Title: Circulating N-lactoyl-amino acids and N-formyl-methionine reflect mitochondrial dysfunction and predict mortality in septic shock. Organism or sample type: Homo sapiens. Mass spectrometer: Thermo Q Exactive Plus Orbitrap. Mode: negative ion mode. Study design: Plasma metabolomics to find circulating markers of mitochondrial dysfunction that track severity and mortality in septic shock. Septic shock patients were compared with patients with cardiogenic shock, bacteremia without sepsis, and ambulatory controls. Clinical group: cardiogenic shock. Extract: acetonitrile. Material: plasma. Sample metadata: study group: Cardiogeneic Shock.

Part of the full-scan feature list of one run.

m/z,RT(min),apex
189.004,3.73,1.5e5
234.081,3.73,1.5e5
210.032,3.73,1.4e5
177.023,3.73,1.4e5
295.051,3.73,1.3e5
481.244,3.73,1.3e5
99.045,3.73,1.3e5
114.056,3.73,1.3e5
269.212,3.73,1.2e5
91.051,3.73,1.2e5
254.040,3.73,1.2e5
253.218,3.73,1.0e5
90.011,3.73,1.0e5
123.056,3.73,9.7e4
157.051,3.73,9.2e4
297.243,3.73,6.9e4
138.031,3.73,5.2e4
170.046,3.73,4.6e4
108.020,3.75,5.6e5
115.040,3.75,5.5e5
283.264,3.75,5.1e5
111.045,3.75,5.1e5
187.003,3.75,4.4e5
144.030,3.75,4.3e5
180.034,3.75,3.1e5
145.014,3.75,2.2e5
314.056,3.75,2.1e5
189.000,3.75,1.9e5
195.033,3.75,1.6e5
159.030,3.75,1.3e5
284.991,3.75,1.2e5
338.026,3.75,1.1e5
251.021,3.75,1.0e5
155.046,3.75,7.7e4
250.039,3.75,6.8e4
241.217,3.75,6.3e4
139.051,3.75,5.9e4
227.202,3.75,4.5e4
145.087,3.75,4.4e4
269.249,3.75,4.0e4
498.063,3.77,8.2e5
128.047,3.77,5.4e5
141.003,3.77,2.2e5
112.040,3.77,1.6e5
158.046,3.77,1.5e5
190.018,3.77,1.4e5
140.010,3.77,1.4e5
107.050,3.77,1.3e5
196.966,3.77,9.3e4
187.061,3.77,8.2e4
151.040,3.77,6.9e4
395.128,3.77,6.4e4
123.020,3.77,6.2e4
110.036,3.77,6.0e4
135.031,3.77,5.0e4
283.069,3.79,6.6e5
366.065,3.79,6.2e5
330.919,3.79,5.2e5
499.030,3.79,5.0e5
253.145,3.79,4.5e5
100.004,3.79,4.4e5
464.302,3.79,3.6e5
230.023,3.79,3.1e5
93.035,3.79,1.7e5
305.055,3.79,1.7e5
345.155,3.79,1.6e5
243.160,3.79,1.5e5
325.165,3.79,1.2e5
164.023,3.79,1.1e5
406.975,3.79,8.7e4
328.998,3.79,8.6e4
531.013,3.79,7.3e4
187.120,3.79,7.2e4
208.062,3.79,6.4e4
141.031,3.79,4.9e4
126.020,3.79,4.8e4
224.028,3.81,6.1e5
217.108,3.81,4.5e5
207.014,3.81,3.6e5
233.084,3.81,2.9e5
312.908,3.81,2.7e5
236.103,3.81,1.5e5
157.087,3.81,1.4e5
163.007,3.81,1.3e5
289.189,3.81,9.4e4
320.102,3.81,9.0e4
327.162,3.81,8.5e4
171.103,3.81,8.2e4
242.044,3.81,7.8e4
130.087,3.81,7.3e4
220.887,3.81,7.1e4
206.017,3.81,7.1e4
312.074,3.81,7.0e4
214.997,3.81,6.6e4
136.040,3.81,5.7e4
177.040,3.81,5.4e4
136.052,3.81,4.7e4
300.018,3.83,8.6e5
100.023,3.83,6.0e5
210.932,3.83,4.7e5
144.012,3.83,3.2e5
229.119,3.83,3.1e5
227.104,3.83,2.2e5
158.939,3.83,2.0e5
539.250,3.83,1.5e5
303.002,3.83,1.5e5
209.934,3.83,1.2e5
226.024,3.83,1.1e5
251.094,3.83,9.0e4
631.241,3.83,8.5e4
197.046,3.83,7.4e4
355.068,3.83,7.0e4
384.076,3.83,6.6e4
253.093,3.83,6.2e4
246.992,3.85,7.8e5
160.935,3.85,7.5e5
181.072,3.85,2.7e5
159.939,3.85,2.5e5
193.035,3.85,1.9e5
121.051,3.85,1.9e5
168.832,3.85,1.5e5
166.984,3.85,1.3e5
161.842,3.85,1.3e5
272.104,3.85,1.2e5
179.038,3.85,1.2e5
114.934,3.85,1.1e5
144.103,3.85,9.5e4
99.926,3.85,8.5e4
286.912,3.85,8.3e4
314.151,3.85,8.1e4
261.001,3.85,7.8e4
248.064,3.85,7.1e4
129.092,3.85,6.5e4
113.036,3.85,6.2e4
280.938,3.85,5.5e4
239.129,3.85,4.9e4
163.840,3.85,4.3e4
114.031,3.85,3.9e4
315.042,3.87,7.2e5
132.900,3.87,6.9e5
336.073,3.87,6.1e5
511.291,3.87,6.1e5
269.051,3.87,5.0e5
220.971,3.87,4.5e5
166.835,3.87,3.7e5
206.095,3.87,3.4e5
195.906,3.87,2.9e5
343.995,3.87,2.9e5
267.073,3.87,2.7e5
219.037,3.87,2.7e5
461.076,3.87,2.6e5
158.021,3.87,2.4e5
238.913,3.87,2.3e5
222.968,3.87,2.1e5
115.015,3.87,2.1e5
117.929,3.87,2.0e5
371.105,3.87,1.9e5
303.050,3.87,1.5e5
267.124,3.87,1.5e5
159.845,3.87,1.2e5
138.890,3.87,1.2e5
251.945,3.87,1.1e5
332.077,3.87,1.1e5
236.953,3.87,9.7e4
221.034,3.87,9.0e4
275.036,3.87,8.4e4
157.037,3.87,7.9e4
373.101,3.87,7.7e4
196.903,3.87,6.5e4
173.968,3.87,5.7e4
112.896,3.87,5.5e4
398.105,3.87,5.5e4
183.016,3.87,5.4e4
300.067,3.87,5.2e4
105.038,3.87,5.0e4
271.041,3.87,4.9e4
273.092,3.87,4.4e4
127.040,3.87,3.3e4
152.884,3.89,8.3e5
150.887,3.89,8.3e5
210.842,3.89,5.4e5
84.951,3.89,5.3e5
276.978,3.89,4.3e5
225.113,3.89,4.3e5
208.845,3.89,4.2e5
213.017,3.89,3.1e5
154.881,3.89,2.8e5
157.027,3.89,2.8e5
229.048,3.89,2.7e5
298.042,3.89,2.4e5
525.270,3.89,2.3e5
308.078,3.89,2.3e5
231.028,3.89,1.9e5
249.061,3.89,1.8e5
235.068,3.89,1.7e5
147.047,3.89,1.6e5
153.869,3.89,1.4e5
294.993,3.89,1.3e5
476.183,3.89,1.2e5
191.073,3.89,1.2e5
275.982,3.89,1.2e5
268.054,3.89,1.1e5
159.024,3.89,1.1e5
186.077,3.89,1.0e5
226.816,3.89,9.9e4
128.999,3.89,9.3e4
231.045,3.89,9.0e4
224.819,3.89,8.8e4
176.961,3.89,8.7e4
155.866,3.89,8.0e4
168.858,3.89,7.8e4
166.861,3.89,7.5e4
173.057,3.89,7.4e4
234.987,3.89,7.3e4
273.075,3.89,7.2e4
228.813,3.89,6.5e4
233.025,3.89,5.5e4
174.077,3.89,5.4e4
268.801,3.91,8.7e5
87.045,3.91,6.9e5
270.798,3.91,5.6e5
98.967,3.91,3.9e5
251.129,3.91,3.6e5
231.064,3.91,3.5e5
173.004,3.91,3.0e5
212.839,3.91,2.7e5
284.775,3.91,2.6e5
91.030,3.91,2.3e5
130.957,3.91,2.2e5
328.757,3.91,2.1e5
286.772,3.91,1.8e5
272.795,3.91,1.8e5
233.061,3.91,1.5e5
169.834,3.91,1.3e5
384.718,3.91,1.2e5
167.837,3.91,1.2e5
386.715,3.91,1.2e5
175.001,3.91,1.1e5
342.733,3.91,1.1e5
132.954,3.91,8.1e4
444.674,3.91,7.7e4
400.692,3.91,7.4e4
329.153,3.91,7.3e4
171.832,3.91,7.2e4
214.837,3.91,7.1e4
460.648,3.91,7.1e4
442.677,3.91,6.7e4
173.046,3.91,6.2e4
388.712,3.91,6.2e4
502.633,3.91,6.2e4
124.040,3.91,6.2e4
446.671,3.91,5.6e4
518.606,3.91,5.1e4
301.052,3.91,5.0e4
462.645,3.91,5.0e4
504.630,3.91,4.9e4
346.728,3.91,4.7e4
560.591,3.91,4.2e4
185.022,3.91,3.3e4
266.804,3.93,5.0e5
229.145,3.93,4.9e5
197.808,3.93,4.4e5
325.081,3.93,3.8e5
195.811,3.93,3.4e5
326.760,3.93,2.5e5
199.805,3.93,2.1e5
282.778,3.93,1.4e5
324.763,3.93,1.4e5
329.923,3.93,1.1e5
330.754,3.93,1.0e5
344.731,3.93,9.0e4
109.041,3.93,8.9e4
402.689,3.93,7.6e4
195.087,3.93,7.4e4
211.047,3.93,7.3e4
340.736,3.93,5.4e4
201.802,3.93,4.7e4
382.721,3.93,4.7e4
500.636,3.93,4.5e4
130.023,3.93,4.5e4
458.651,3.93,4.2e4
516.609,3.93,3.7e4
160.062,3.95,3.0e5
83.050,3.95,9.4e4
184.062,3.95,8.0e4
213.880,3.95,3.8e4
138.020,3.95,3.5e4
241.217,3.95,3.0e4
143.035,3.97,1.8e5
172.098,3.97,1.4e5
142.910,3.97,8.3e4
134.918,3.97,4.7e4
156.001,3.97,3.8e4
174.887,3.97,3.5e4
242.985,3.97,3.5e4
141.011,3.97,3.3e4
131.071,3.99,2.8e5
140.913,3.99,1.3e5
74.962,3.99,8.0e4
132.921,3.99,7.0e4
167.932,3.99,5.7e4
209.934,3.99,3.5e4
209.013,4.02,2.6e5
261.007,4.02,1.7e5
434.917,4.02,7.1e4
172.958,4.02,4.4e4
252.979,4.02,4.0e4
135.971,4.02,3.7e4
376.958,4.04,1.7e5
378.955,4.04,1.5e5
121.944,4.04,1.1e5
127.001,4.04,9.7e4
334.974,4.04,9.1e4
436.914,4.04,8.1e4
283.023,4.04,6.3e4
282.990,4.04,6.2e4
116.051,4.06,6.5e5
539.250,4.06,4.7e5
319.000,4.06,4.6e5
119.947,4.06,3.5e5
320.997,4.06,3.3e5
241.056,4.06,3.1e5
182.032,4.06,3.1e5
204.080,4.06,2.3e5
288.060,4.06,1.8e5
545.072,4.06,1.7e5
308.078,4.06,1.3e5
231.078,4.06,8.9e4
442.142,4.06,7.5e4
143.021,4.06,6.5e4
154.062,4.06,3.9e4
429.154,4.08,8.2e5
487.113,4.08,7.0e5
137.024,4.08,7.0e5
407.172,4.08,5.9e5
285.086,4.08,5.5e5
315.042,4.08,5.5e5
147.030,4.08,5.2e5
277.015,4.08,4.4e5
443.156,4.08,4.1e5
283.030,4.08,3.8e5
367.105,4.08,3.2e5
303.012,4.08,2.5e5
349.017,4.08,2.1e5
142.066,4.08,1.8e5
279.012,4.08,1.7e5
503.087,4.08,1.6e5
318.106,4.08,1.5e5
465.137,4.08,1.4e5
547.069,4.08,1.3e5
445.128,4.08,1.3e5
366.109,4.08,1.2e5
343.956,4.08,1.1e5
282.033,4.08,9.9e4
259.012,4.08,9.7e4
305.009,4.08,8.6e4
367.151,4.09,8.0e5
351.110,4.09,7.8e5
291.996,4.09,4.2e5
288.986,4.09,4.0e5
274.003,4.09,3.9e5
279.087,4.09,3.8e5
272.098,4.09,3.4e5
276.077,4.09,3.4e5
262.986,4.09,2.7e5
273.986,4.09,2.5e5
269.088,4.09,2.5e5
270.975,4.09,2.5e5
350.114,4.09,2.2e5
315.096,4.09,1.7e5
238.055,4.09,1.5e5
106.041,4.09,1.2e5
291.000,4.09,1.0e5
259.018,4.09,9.2e4
339.056,4.09,8.3e4
282.099,4.09,7.5e4
336.971,4.09,6.4e4
207.058,4.11,8.5e5
196.048,4.11,7.9e5
221.012,4.11,7.4e5
93.039,4.11,5.1e5
115.020,4.11,5.0e5
118.031,4.11,4.8e5
335.116,4.11,3.7e5
344.135,4.11,3.4e5
427.161,4.11,3.2e5
424.151,4.11,3.2e5
390.143,4.11,3.2e5
113.024,4.11,3.1e5
327.129,4.11,1.7e5
174.077,4.11,1.6e5
114.024,4.11,1.3e5
279.095,4.11,1.3e5
276.085,4.11,1.3e5
195.066,4.11,1.3e5
102.064,4.11,1.0e5
242.052,4.11,9.5e4
269.979,4.11,8.1e4
287.990,4.11,7.3e4
174.037,4.13,7.9e5
